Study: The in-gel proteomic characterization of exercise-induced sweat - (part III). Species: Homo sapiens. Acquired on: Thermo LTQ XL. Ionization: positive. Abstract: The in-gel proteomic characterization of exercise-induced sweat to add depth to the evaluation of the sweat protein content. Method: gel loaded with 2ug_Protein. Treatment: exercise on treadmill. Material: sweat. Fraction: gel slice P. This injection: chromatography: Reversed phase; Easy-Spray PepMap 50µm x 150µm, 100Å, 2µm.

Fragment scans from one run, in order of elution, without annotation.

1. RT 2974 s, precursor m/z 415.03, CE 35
301.15:3 320.77:3 327.01:100 344.36:4 345.01:8 355.15:2 368.98:2 374.01:3 379.29:2 395.24:3 396.43:13 397.18:13 399.14:4 414.78:2

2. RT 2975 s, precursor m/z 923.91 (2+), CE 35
727.92:22 822.17:67 859.96:39 860.64:100 890.53:19 905.16:30 906.02:44 911.82:23 979.83:24 989.79:26 1045.53:32 1047.10:22 1065.71:23 1141.63:22

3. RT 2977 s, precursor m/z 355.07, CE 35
267.06:100 269.08:2 284.89:16 336.32:2 337.03:4 338.15:1 339.18:4

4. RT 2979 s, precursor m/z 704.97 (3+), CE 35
523.74:21 590.97:23 643.08:50 645.83:24 654.40:19 687.14:52 695.81:21 739.33:17 761.98:19 791.12:16 803.26:100 903.16:16 905.62:18 952.87:18

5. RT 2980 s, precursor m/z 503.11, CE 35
281.07:100 298.72:5 341.01:11 389.27:4 409.13:5 415.09:24 443.27:9 458.83:5 462.04:4 466.96:5 483.79:4 484.47:15 485.11:26 502.88:5

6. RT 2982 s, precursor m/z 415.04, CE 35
301.22:2 321.10:5 326.95:100 344.81:9 354.98:2 368.95:2 370.97:2 374.10:3 379.24:2 394.92:2 396.33:9 397.09:15 399.06:4 414.93:2

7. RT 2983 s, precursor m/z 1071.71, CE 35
910.87:18 925.84:18 984.27:22 1017.24:30 1021.05:20 1021.94:19 1032.94:30 1033.69:22 1039.92:33 1049.86:100 1052.68:30 1053.78:38 1054.79:55 1057.34:23

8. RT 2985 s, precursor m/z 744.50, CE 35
572.22:7 587.00:35 602.90:9 629.86:8 630.66:7 635.42:7 656.96:7 684.16:100 685.16:10 696.41:11 697.93:15 708.47:13 725.80:14 726.91:16

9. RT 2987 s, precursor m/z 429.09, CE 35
208.94:2 315.00:1 318.97:5 335.12:2 341.07:100 357.70:3 358.61:10 369.01:1 370.01:2 387.87:2 393.27:1 401.24:1 410.16:4 411.11:14

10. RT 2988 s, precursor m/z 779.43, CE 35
635.78:19 664.94:23 672.36:15 678.66:19 683.03:76 719.48:23 720.66:21 725.04:22 726.85:100 739.19:34 758.82:29 760.98:68 761.77:22 764.36:24

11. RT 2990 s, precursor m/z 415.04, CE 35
301.01:3 320.90:4 327.00:100 344.10:2 344.78:12 355.94:2 371.05:2 379.24:2 384.97:2 395.15:2 396.39:10 397.12:12 399.04:4 414.84:3

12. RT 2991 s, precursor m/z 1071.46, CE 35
999.25:21 1001.22:29 1003.99:14 1021.89:20 1025.09:14 1029.66:14 1035.76:20 1040.08:15 1049.91:100 1052.90:19 1053.99:21 1054.97:53 1057.50:23

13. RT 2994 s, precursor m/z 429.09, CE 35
208.98:2 314.98:1 319.01:5 341.06:100 357.84:4 358.66:9 369.92:2 371.28:1 385.05:2 387.73:2 393.10:2 410.32:3 411.07:9 412.00:2

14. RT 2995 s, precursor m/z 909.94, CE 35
764.08:27 775.43:28 782.03:29 782.87:30 795.00:35 837.22:71 850.16:57 863.17:45 876.71:35 879.27:88 880.20:24 890.75:31 892.03:65 895.40:100

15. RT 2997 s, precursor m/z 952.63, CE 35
826.21:21 852.54:21 889.84:25 891.40:22 910.35:30 914.13:69 915.29:22 917.24:23 924.43:28 925.92:31 932.02:36 934.32:100 935.41:23 939.23:24

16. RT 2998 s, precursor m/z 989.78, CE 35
723.21:23 890.48:26 901.70:37 949.96:49 952.80:30 953.44:28 958.88:27 961.46:29 962.31:40 963.39:25 965.44:24 971.60:57 972.45:39 975.60:100

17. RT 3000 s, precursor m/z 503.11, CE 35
281.02:100 298.51:8 341.10:13 389.05:6 409.09:5 415.04:26 443.32:4 444.15:7 457.20:6 461.91:5 482.94:5 484.39:19 485.15:29 502.99:4

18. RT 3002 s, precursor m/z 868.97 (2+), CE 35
702.57:100 728.35:6 738.06:14 826.94:6 827.77:5 835.09:4 839.81:5 851.06:21 860.13:7 910.70:10 1009.84:7 1306.85:13 1403.91:10 1590.93:5

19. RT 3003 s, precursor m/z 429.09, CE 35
318.95:5 335.09:1 340.97:100 357.48:2 358.64:10 369.26:2 374.61:1 387.92:1 393.04:3 410.28:4 411.06:9

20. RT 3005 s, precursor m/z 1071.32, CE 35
1000.52:40 1001.39:51 1021.00:70 1046.04:39 1047.91:42 1049.72:100 1053.24:70 1056.54:69

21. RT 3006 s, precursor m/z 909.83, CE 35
769.37:28 775.31:55 781.60:25 782.50:30 833.39:25 837.58:46 846.25:25 863.34:29 866.51:41 877.29:65 879.54:100 891.58:31 892.54:63 895.44:46

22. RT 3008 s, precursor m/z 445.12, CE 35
331.03:8 333.08:9 341.15:21 351.08:10 385.38:8 386.02:7 399.03:8 403.79:6 408.79:9 425.07:5 426.36:13 427.02:41 428.37:20 429.17:100

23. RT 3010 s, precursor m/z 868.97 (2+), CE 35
702.50:100 729.26:8 737.46:5 738.07:17 827.44:5 839.75:6 850.10:9 851.19:13 860.05:8 910.53:11 1009.87:6 1080.90:6 1306.80:18 1403.87:6

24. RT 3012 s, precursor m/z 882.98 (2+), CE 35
716.74:100 738.30:5 751.87:12 752.59:6 838.10:5 839.48:6 855.39:9 864.62:6 865.24:16 874.09:7 910.59:9 1009.66:9 1334.98:9 1431.89:5

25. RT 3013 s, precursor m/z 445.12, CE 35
330.72:5 333.01:7 340.99:18 350.96:7 358.86:5 386.11:8 399.23:4 401.05:5 403.55:5 425.03:10 426.86:46 428.38:15 429.15:100 444.97:8

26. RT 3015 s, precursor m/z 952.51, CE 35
826.43:21 852.22:26 884.84:18 891.17:18 907.92:21 910.71:20 914.19:43 922.31:25 926.34:25 931.60:23 932.68:28 933.66:34 934.64:100 938.13:26

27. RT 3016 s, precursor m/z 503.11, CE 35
221.21:8 265.06:6 281.06:100 298.57:8 341.02:9 389.26:6 409.03:6 415.11:29 443.14:8 444.24:10 459.23:6 483.06:6 484.97:40 485.99:5

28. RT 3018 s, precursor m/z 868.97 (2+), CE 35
693.54:8 702.41:100 703.29:4 737.96:18 768.46:5 827.44:6 839.62:5 850.01:6 851.00:19 860.06:9 910.57:9 1080.68:5 1306.81:16 1403.77:8

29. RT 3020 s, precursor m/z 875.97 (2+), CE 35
702.85:9 709.64:100 736.42:7 745.12:17 850.78:4 853.33:6 856.96:10 857.96:11 867.20:5 924.58:7 1023.85:8 1320.64:7 1417.89:6 1448.64:6

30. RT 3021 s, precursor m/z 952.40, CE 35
700.52:24 771.14:23 817.53:22 846.13:23 879.10:20 891.51:19 892.88:33 910.51:25 914.20:49 915.57:27 916.75:17 924.60:22 933.13:44 934.29:100

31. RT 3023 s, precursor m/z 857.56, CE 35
682.79:35 683.76:17 689.91:15 742.96:19 757.36:14 798.03:13 805.66:11 811.09:18 812.27:15 817.69:100 829.41:14 838.41:20 839.34:22 843.83:15

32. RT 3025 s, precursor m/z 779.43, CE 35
664.89:15 678.62:8 683.09:15 707.12:10 719.95:10 726.90:100 737.59:10 739.39:9 743.11:9 759.02:8 761.08:43 761.79:19 762.78:11 766.68:9

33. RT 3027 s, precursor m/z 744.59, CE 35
586.90:47 587.70:7 602.65:16 629.87:12 635.57:8 646.47:10 678.74:20 684.15:100 684.99:16 687.05:8 696.46:13 709.18:12 726.06:34 727.21:15

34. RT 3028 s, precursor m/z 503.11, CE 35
221.14:5 265.13:5 281.14:100 298.08:5 298.78:5 341.12:14 389.18:5 408.93:11 415.11:27 444.01:7 458.65:4 483.09:5 484.35:17 485.14:38

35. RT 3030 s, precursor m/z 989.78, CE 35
875.47:54 876.89:43 901.63:84 939.79:53 942.37:78 943.38:88 946.95:43 953.04:100 961.25:78 964.15:65 970.13:81 971.48:71 973.63:97 975.42:55

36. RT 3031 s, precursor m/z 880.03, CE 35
692.76:52 721.93:40 748.99:50 765.36:67 782.29:39 822.78:39 837.54:46 840.87:95 846.77:37 853.76:52 856.90:83 859.36:39 861.53:100 862.30:53

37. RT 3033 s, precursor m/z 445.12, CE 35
220.97:6 330.66:5 333.01:9 341.16:23 351.02:8 385.95:13 398.90:9 401.21:4 403.04:4 409.17:7 425.18:4 426.94:57 428.47:24 429.21:100

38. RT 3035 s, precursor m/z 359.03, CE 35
268.18:6 269.04:11 270.03:20 271.14:6 286.42:4 287.69:4 300.03:4 314.93:3 317.89:5 322.97:3 327.05:6 339.04:6 340.41:20 341.08:100

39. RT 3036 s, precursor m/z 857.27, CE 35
590.41:9 682.84:45 690.20:19 700.47:9 762.23:10 771.85:9 786.08:12 797.76:19 815.80:12 817.54:100 818.50:12 838.37:18 839.08:25 839.77:9

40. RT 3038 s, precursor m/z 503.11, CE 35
221.05:8 281.17:100 298.74:8 341.09:15 367.12:5 389.09:8 409.05:6 415.16:23 442.91:5 444.03:11 461.41:4 467.15:5 483.08:5 484.93:43

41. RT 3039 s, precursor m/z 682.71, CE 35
553.50:29 568.11:28 569.02:20 587.13:100 602.54:24 622.27:20 623.00:57 635.63:35 640.80:19 646.22:68 662.91:23 663.90:64 664.81:95 665.61:24

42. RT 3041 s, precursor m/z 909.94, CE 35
772.39:25 777.84:21 782.17:42 836.95:29 853.35:20 864.10:20 873.78:26 879.71:100 886.16:21 891.51:69 892.42:40 893.42:34 895.24:79 897.47:33

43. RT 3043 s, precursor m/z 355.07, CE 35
267.02:100 269.16:1 284.48:2 285.11:13 311.02:1 336.58:3 337.26:4 338.98:5

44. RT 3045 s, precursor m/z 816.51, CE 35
275.94:18 389.22:33 392.40:21 410.21:84 428.12:95 541.16:94 589.72:42 701.95:68 756.71:38 770.11:21 771.77:61 784.20:19 797.76:74 798.52:100

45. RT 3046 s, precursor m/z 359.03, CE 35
265.09:6 268.01:6 269.00:11 270.01:22 271.01:6 299.12:4 313.22:5 315.07:4 317.90:5 327.07:12 339.07:3 340.44:30 341.10:100 358.96:7

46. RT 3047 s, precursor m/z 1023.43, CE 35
475.06:24 782.36:39 894.14:18 908.40:24 926.49:21 953.15:18 963.99:41 968.86:100 975.78:28 979.84:22 991.50:22 1004.71:33 1006.65:22

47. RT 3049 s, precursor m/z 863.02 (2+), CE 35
695.94:21 696.78:100 748.86:28 756.76:17 827.53:27 828.66:15 844.48:24 845.18:37 847.55:16 917.74:20 931.91:14 941.00:16 942.47:20 944.18:13

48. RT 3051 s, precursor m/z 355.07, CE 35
267.06:100 269.08:2 284.87:18 311.17:1 336.26:2 337.06:6 339.07:4

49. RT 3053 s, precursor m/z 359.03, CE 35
265.07:5 268.34:7 269.10:11 269.98:26 271.09:5 285.99:5 287.04:6 315.13:5 318.12:5 327.16:6 339.18:6 340.63:48 341.26:100 359.05:11

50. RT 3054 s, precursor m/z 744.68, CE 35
586.86:48 630.18:15 635.52:10 656.78:8 658.93:10 684.20:100 685.08:14 696.29:15 697.75:13 708.10:8 709.18:13 725.42:12 726.24:21 727.27:16

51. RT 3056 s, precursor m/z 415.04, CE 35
300.98:4 321.02:3 326.98:100 344.21:4 344.89:9 355.07:3 356.03:3 373.02:2 374.03:3 379.11:2 395.12:3 396.31:9 397.15:17 399.13:4

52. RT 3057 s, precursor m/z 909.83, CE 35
775.33:34 782.47:79 796.01:38 821.35:28 837.18:100 879.39:72 882.72:32 883.65:27 889.62:28 891.18:59 892.15:49 892.96:40 895.04:50 895.69:29

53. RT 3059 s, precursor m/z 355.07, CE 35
267.03:100 269.04:3 284.84:14 336.33:2 337.06:5 338.25:1 339.13:4

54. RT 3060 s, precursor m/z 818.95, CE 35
586.82:22 703.90:11 705.00:12 717.16:12 758.87:10 759.82:8 769.52:100 771.83:7 782.12:17 783.05:19 783.92:8 787.51:15 799.15:8 800.84:30

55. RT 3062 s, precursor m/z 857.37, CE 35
682.67:51 683.39:50 689.99:59 690.69:24 743.09:66 795.83:36 797.31:25 798.13:23 803.24:29 815.56:25 817.62:100 831.77:29 838.54:29 839.30:29

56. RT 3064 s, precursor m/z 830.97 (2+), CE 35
664.46:100 694.14:12 716.14:23 771.12:14 783.68:37 810.25:14 812.19:31 813.07:32 893.66:14 895.47:63 906.02:14 911.20:23 1017.43:13 1044.24:13

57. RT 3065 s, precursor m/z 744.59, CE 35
586.86:19 587.55:8 602.56:8 629.69:10 630.31:18 646.51:9 684.21:100 684.95:24 694.77:7 708.19:15 724.81:8 725.89:35 726.95:25 735.45:7

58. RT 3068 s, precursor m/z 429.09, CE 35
209.07:1 319.02:7 335.05:2 341.02:100 357.40:2 358.29:4 358.90:7 369.29:1 370.02:1 385.14:2 387.96:2 409.07:1 410.35:8 411.19:9

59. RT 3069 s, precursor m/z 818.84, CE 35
586.96:7 704.87:13 759.55:9 764.68:7 769.56:100 771.43:6 772.68:10 778.95:8 782.42:15 783.49:15 787.40:7 800.60:17 801.30:19 803.39:12

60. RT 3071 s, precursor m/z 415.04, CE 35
300.97:5 321.01:2 326.96:100 344.66:14 355.40:3 357.25:2 371.06:2 379.11:2 395.28:2 396.32:9 397.13:15 398.27:2 399.14:4 414.66:2

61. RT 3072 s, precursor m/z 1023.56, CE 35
752.20:44 782.63:87 837.55:58 922.51:45 937.28:72 953.74:91 959.44:53 966.17:49 968.97:61 969.76:100 988.74:49 994.74:85 1001.39:85 1004.76:72

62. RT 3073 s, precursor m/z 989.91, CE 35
901.10:44 902.02:33 917.37:36 929.08:25 936.94:21 953.18:35 957.35:24 958.35:32 961.15:50 968.37:27 971.15:100 972.09:22 974.56:31 975.29:44

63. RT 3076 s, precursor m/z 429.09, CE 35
209.06:1 315.07:1 318.90:6 325.18:1 335.10:2 341.00:100 357.94:4 358.79:7 370.11:2 385.17:2 387.86:1 393.17:2 410.30:6 411.09:10

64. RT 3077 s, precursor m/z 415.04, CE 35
301.15:4 321.00:3 327.11:100 344.15:4 344.86:13 355.10:2 356.20:2 371.00:2 379.10:2 395.64:4 396.45:9 397.14:15 398.89:5 415.08:2

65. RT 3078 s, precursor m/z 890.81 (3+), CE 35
777.18:38 806.70:33 823.82:33 830.81:63 833.40:32 855.12:40 857.75:100 860.13:31 872.08:73 873.09:55 1142.10:45 1171.74:42 1198.57:37 1262.41:64

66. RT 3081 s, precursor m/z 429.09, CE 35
209.03:2 315.07:2 318.87:5 335.04:2 341.14:100 357.26:1 357.99:2 358.80:9 370.03:1 383.07:1 385.20:2 393.16:3 410.23:6 411.13:9

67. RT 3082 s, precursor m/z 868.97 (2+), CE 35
693.72:6 702.72:100 728.49:5 737.88:6 738.50:8 768.67:5 827.42:7 839.25:5 851.17:20 860.25:12 910.49:10 1009.75:6 1306.84:13 1403.57:5

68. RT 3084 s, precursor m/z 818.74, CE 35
586.99:10 635.68:9 683.02:12 704.05:32 742.65:9 759.03:14 769.58:100 771.02:11 781.42:8 782.38:16 783.53:16 798.23:10 800.07:31 801.22:24

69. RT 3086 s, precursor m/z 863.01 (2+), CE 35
590.63:10 626.19:10 696.81:100 722.99:9 723.72:5 728.53:5 732.31:15 757.22:53 827.54:12 845.28:6 854.11:6 898.66:14 997.79:6 1294.95:8

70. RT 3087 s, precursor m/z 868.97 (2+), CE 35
693.66:6 702.48:100 728.71:8 738.18:17 754.07:8 754.89:7 808.71:9 809.65:6 827.43:10 846.03:12 851.18:14 910.46:12 1009.81:9 1306.74:15

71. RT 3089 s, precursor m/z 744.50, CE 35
587.00:34 629.90:16 678.41:10 684.11:100 684.98:18 697.99:17 700.34:10 707.75:17 709.12:8 724.07:10 725.52:20 726.19:23 727.00:18 732.36:9

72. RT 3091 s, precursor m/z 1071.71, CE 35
834.54:31 907.24:22 910.43:27 919.33:24 999.83:44 1001.50:29 1017.84:22 1021.20:61 1022.05:21 1025.87:28 1049.86:100 1052.54:24 1053.53:32 1056.41:33

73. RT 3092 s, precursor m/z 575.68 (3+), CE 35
439.20:14 460.94:33 461.96:16 481.21:20 482.05:12 515.95:26 516.96:29 528.85:16 534.17:12 539.14:25 555.00:13 556.27:17 557.06:100 558.09:66

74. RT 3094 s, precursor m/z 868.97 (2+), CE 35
416.45:4 693.51:6 694.16:5 702.71:100 728.79:6 737.99:14 754.99:4 839.67:4 850.92:16 851.55:6 860.00:5 910.72:8 1009.71:7 1306.74:13

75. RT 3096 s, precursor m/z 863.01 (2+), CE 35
696.04:39 696.72:100 731.96:16 748.68:16 756.92:34 821.14:11 823.24:18 824.40:14 827.41:26 831.71:13 844.21:17 845.29:22 942.55:14 1295.16:23

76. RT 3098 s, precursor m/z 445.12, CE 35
220.85:5 330.99:8 333.09:5 341.12:30 351.18:14 358.95:6 386.06:11 398.99:4 401.23:7 403.97:5 408.98:14 426.83:69 428.48:30 429.10:100

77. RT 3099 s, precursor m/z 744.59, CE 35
587.11:40 615.58:9 630.35:19 635.67:8 646.26:30 656.70:9 683.90:33 684.51:100 696.50:13 707.91:8 723.97:14 725.19:18 726.31:39 727.31:8

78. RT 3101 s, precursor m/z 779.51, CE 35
602.82:21 664.80:35 679.34:18 683.28:28 719.70:22 720.36:18 726.80:100 727.54:18 733.30:18 735.89:23 741.33:19 743.03:25 761.10:95 762.02:18

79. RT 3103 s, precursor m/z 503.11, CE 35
221.05:11 281.03:100 299.06:5 341.05:13 367.06:5 409.08:8 415.01:27 443.13:5 444.11:6 461.76:8 467.14:5 483.04:5 484.34:18 485.13:34

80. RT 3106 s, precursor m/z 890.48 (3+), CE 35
723.80:64 759.23:35 776.07:75 804.76:36 830.86:41 844.16:39 852.94:42 872.08:100 872.82:35 873.67:53 880.83:41 932.55:44 1198.43:46 1262.37:48

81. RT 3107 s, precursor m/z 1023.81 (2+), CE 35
922.82:29 968.36:37 969.44:30 984.80:24 988.40:36 1082.24:25 1095.13:26 1103.95:29 1121.29:52 1156.52:26 1230.59:100 1231.38:38 1255.88:29 1291.73:24

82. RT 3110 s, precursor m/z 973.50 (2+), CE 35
633.49:40 732.35:33 733.41:31 818.48:100 819.61:28 845.54:96 931.53:37 944.74:63 1002.57:54 1015.80:75 1101.64:53 1128.77:34 1129.83:38 1456.98:33

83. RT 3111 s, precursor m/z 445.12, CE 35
221.05:4 331.14:6 333.00:4 341.06:17 351.14:9 386.00:11 399.05:4 400.93:4 403.87:4 408.98:12 424.81:6 427.01:46 428.19:8 429.01:100

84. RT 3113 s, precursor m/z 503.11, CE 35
221.16:9 281.06:100 298.46:8 341.09:8 366.78:7 389.02:7 415.16:32 442.87:6 443.98:8 456.90:7 461.98:7 483.07:7 484.34:20 485.15:37

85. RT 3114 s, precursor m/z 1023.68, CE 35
682.92:26 841.13:38 862.50:26 896.87:34 909.07:26 914.14:36 922.71:25 960.45:26 963.71:42 969.36:34 984.54:42 995.13:43 1003.63:29 1004.94:100

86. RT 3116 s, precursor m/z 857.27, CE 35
626.15:38 682.87:47 689.63:38 690.33:60 721.04:31 742.25:34 743.32:70 781.38:34 797.02:35 811.12:39 812.37:48 817.61:57 836.60:31 839.01:100

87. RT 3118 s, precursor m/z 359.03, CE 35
265.12:5 266.94:4 268.23:4 269.11:10 270.14:16 271.13:5 299.32:4 317.27:4 318.01:4 327.08:7 340.25:12 341.09:100 342.10:4 358.93:6

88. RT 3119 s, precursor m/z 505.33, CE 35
281.05:27 282.03:26 283.09:45 391.10:14 410.97:22 417.12:22 429.31:19 445.24:13 446.04:24 447.44:15 463.96:15 484.91:16 487.03:100 488.06:15

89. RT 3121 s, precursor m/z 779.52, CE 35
664.97:46 665.77:13 678.71:16 683.15:24 710.14:23 719.02:12 719.84:48 726.62:54 727.23:18 732.87:13 734.53:14 743.07:16 760.94:100 762.31:31

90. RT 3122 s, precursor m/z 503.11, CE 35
221.12:7 281.17:100 298.52:6 341.06:12 366.99:5 409.04:7 414.64:5 415.25:30 443.60:7 467.14:9 482.88:9 484.30:14 485.05:29 486.09:8

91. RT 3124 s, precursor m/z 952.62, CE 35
770.50:31 838.34:51 852.49:88 879.72:31 904.94:59 905.94:82 914.46:59 925.98:33 931.33:100 932.70:76 933.68:96 934.51:69 935.42:33 937.35:43
